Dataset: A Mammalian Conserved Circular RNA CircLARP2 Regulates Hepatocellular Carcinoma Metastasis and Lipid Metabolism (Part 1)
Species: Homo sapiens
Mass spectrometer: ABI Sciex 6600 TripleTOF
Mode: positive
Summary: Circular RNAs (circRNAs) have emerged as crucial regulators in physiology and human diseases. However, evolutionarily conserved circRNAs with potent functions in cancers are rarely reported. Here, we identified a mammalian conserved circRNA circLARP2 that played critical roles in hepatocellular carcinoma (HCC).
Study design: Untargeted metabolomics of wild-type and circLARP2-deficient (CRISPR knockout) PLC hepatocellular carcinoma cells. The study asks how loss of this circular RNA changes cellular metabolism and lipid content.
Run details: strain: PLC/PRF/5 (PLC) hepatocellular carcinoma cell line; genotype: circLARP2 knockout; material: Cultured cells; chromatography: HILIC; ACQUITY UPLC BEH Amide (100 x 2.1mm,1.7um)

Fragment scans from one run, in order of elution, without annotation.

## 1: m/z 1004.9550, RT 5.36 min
+++ [> 25 %]: [922.927, 758.926, 840.930, 840.971, 922.969, 1004.969, 922.893, 676.920, 676.938, 758.957]
++ [5–25 %]: [268.992, 594.938, 841.032, 433.003]

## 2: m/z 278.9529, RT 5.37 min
+++ [> 25 %]: [149.023]
++ [5–25 %]: [104.989, 149.013]

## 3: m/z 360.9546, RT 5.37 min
+++ [> 25 %]: [104.995]
++ [5–25 %]: [116.052]

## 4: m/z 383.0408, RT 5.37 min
+++ [> 25 %]: [219.036]
++ [5–25 %]: [201.021, 159.989, 160.001, 241.013]

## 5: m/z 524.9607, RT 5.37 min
+++ [> 25 %]: [186.993, 278.958, 104.997, 269.001]
++ [5–25 %]: [278.939, 360.946, 128.957, 361.123]

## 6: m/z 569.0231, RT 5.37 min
+++ [> 25 %]: [292.963, 104.989, 186.999, 241.015, 268.989, 293.962]
++ [5–25 %]: [128.952, 294.960, 323.031, 269.015, 323.003, 374.965, 376.952, 398.908]

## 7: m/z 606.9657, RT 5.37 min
+++ [> 25 %]: [269.003, 278.956, 360.968, 186.993]
++ [5–25 %]: [278.946, 104.989, 128.951, 360.925]

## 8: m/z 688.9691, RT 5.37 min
+++ [> 25 %]: [268.994, 186.997]
++ [5–25 %]: [186.986, 360.960, 278.953, 104.994, 360.986, 433.027, 524.973, 350.994, 432.989, 433.009, 442.943, 442.958]

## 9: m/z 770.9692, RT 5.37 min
+++ [> 25 %]: [269.003, 432.997, 524.976, 360.960, 515.004]
++ [5–25 %]: [186.995, 350.996, 351.010, 442.946, 442.961, 514.966, 515.042, 351.028, 359.951]

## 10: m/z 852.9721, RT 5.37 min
+++ [> 25 %]: [432.989, 514.994, 515.023, 269.003, 433.012, 524.937, 524.956, 538.957, 360.965, 442.946, 538.977]
++ [5–25 %]: [186.989, 351.015, 374.941]

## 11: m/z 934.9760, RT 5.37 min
+++ [> 25 %]: [514.994, 433.006, 597.020, 688.939, 702.978, 770.958, 852.945, 515.013]
++ [5–25 %]: [186.999, 268.999, 524.944, 524.976, 606.957, 606.977]

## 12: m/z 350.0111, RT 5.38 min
+++ [> 25 %]: [156.014, 134.033, 142.950, 216.992, 238.967]

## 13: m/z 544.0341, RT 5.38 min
+++ [> 25 %]: [298.026, 134.016, 186.991, 268.996, 104.988, 128.951, 244.949, 326.945, 408.942]
++ [5–25 %]: [216.016, 266.937, 268.980, 292.931, 298.050]

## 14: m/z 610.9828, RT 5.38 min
+++ [> 25 %]: [282.974, 104.995, 269.001, 282.995, 186.993]
++ [5–25 %]: [118.976, 187.007, 269.019, 292.967, 187.016, 201.025, 356.077, 364.943, 374.951]

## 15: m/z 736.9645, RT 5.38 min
+++ [> 25 %]: [490.972, 433.006, 408.965, 268.987, 269.005, 408.937, 186.997, 244.947, 326.952, 350.996, 491.040, 512.917, 515.004, 572.941]

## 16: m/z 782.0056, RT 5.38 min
+++ [> 25 %]: [536.002, 618.015, 617.984, 535.983]
++ [5–25 %]: [700.030, 535.963, 186.993, 269.003, 453.986, 699.981, 617.963, 618.064, 268.987, 448.988]

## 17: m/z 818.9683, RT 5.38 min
+++ [> 25 %]: [490.978, 269.008, 514.981, 572.961, 654.977, 408.962, 432.983, 433.003, 515.013, 572.998]
++ [5–25 %]: [268.991, 326.056, 327.066, 408.940]

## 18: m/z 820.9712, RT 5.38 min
+++ [> 25 %]: [492.954, 269.003, 410.968, 492.985, 432.994, 493.007, 514.997, 515.020, 574.948]
++ [5–25 %]: [268.989, 351.002, 410.934, 432.977, 490.421]

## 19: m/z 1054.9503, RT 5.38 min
+++ [> 25 %]: [972.953, 890.964, 972.910, 973.006, 808.930, 1054.956, 890.897]
++ [5–25 %]: [726.918, 726.975, 891.010, 268.987, 809.006, 931.930, 973.050]

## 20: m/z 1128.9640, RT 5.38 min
+++ [> 25 %]: [964.962, 964.997, 882.954, 800.956, 1046.939, 882.979, 883.004, 948.995, 1046.979]
++ [5–25 %]: [718.946, 719.003, 784.970, 800.892, 866.947]

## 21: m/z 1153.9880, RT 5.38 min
+++ [> 25 %]: [515.004, 269.005, 432.988, 1031.036, 1030.972, 597.016, 1113.014, 433.018, 867.034, 1072.003, 1112.977, 597.044, 679.023, 866.939]

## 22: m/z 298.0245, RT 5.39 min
+++ [> 25 %]: [134.016, 157.022]
++ [5–25 %]: [133.982, 157.032]

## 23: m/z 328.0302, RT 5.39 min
+++ [> 25 %]: [216.998]

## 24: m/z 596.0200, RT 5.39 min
+++ [> 25 %]: [350.012, 432.004, 371.989]
++ [5–25 %]: [372.008, 186.995, 268.982, 269.001, 430.932, 453.998, 104.986, 269.012, 292.943, 348.920, 453.965]

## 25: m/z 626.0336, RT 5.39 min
+++ [> 25 %]: [268.994, 298.028, 186.999, 104.992, 298.011, 408.951, 490.940, 594.927]
++ [5–25 %]: [292.951, 433.009, 490.928, 490.978, 512.920, 515.004]

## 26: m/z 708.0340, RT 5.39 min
+++ [> 25 %]: [269.003, 298.023, 104.991, 462.031, 186.991, 268.980, 430.953, 432.988, 433.018, 462.000, 515.004, 594.941, 676.916, 676.952]

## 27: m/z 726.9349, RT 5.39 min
+++ [> 25 %]: [398.922, 480.926, 562.925, 562.952]
++ [5–25 %]: [398.903, 562.895, 316.905, 316.920, 269.003, 292.953, 644.936, 432.985, 433.021, 480.978]

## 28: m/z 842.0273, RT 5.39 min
+++ [> 25 %]: [618.001, 700.000, 782.016, 268.987, 432.985, 514.019, 535.983, 536.022, 596.011, 617.959, 699.963]
++ [5–25 %]: [156.014, 186.986, 432.024]

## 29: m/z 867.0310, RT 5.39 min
+++ [> 25 %]: [620.974, 538.970, 702.966, 456.967]
++ [5–25 %]: [784.978, 374.970, 268.996, 292.965, 186.999]

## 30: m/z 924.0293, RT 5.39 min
+++ [> 25 %]: [700.019, 863.995, 700.041, 538.967, 782.008, 268.998, 514.994, 617.977, 618.012, 702.981, 781.988]
++ [5–25 %]: [432.983, 432.997, 515.013]
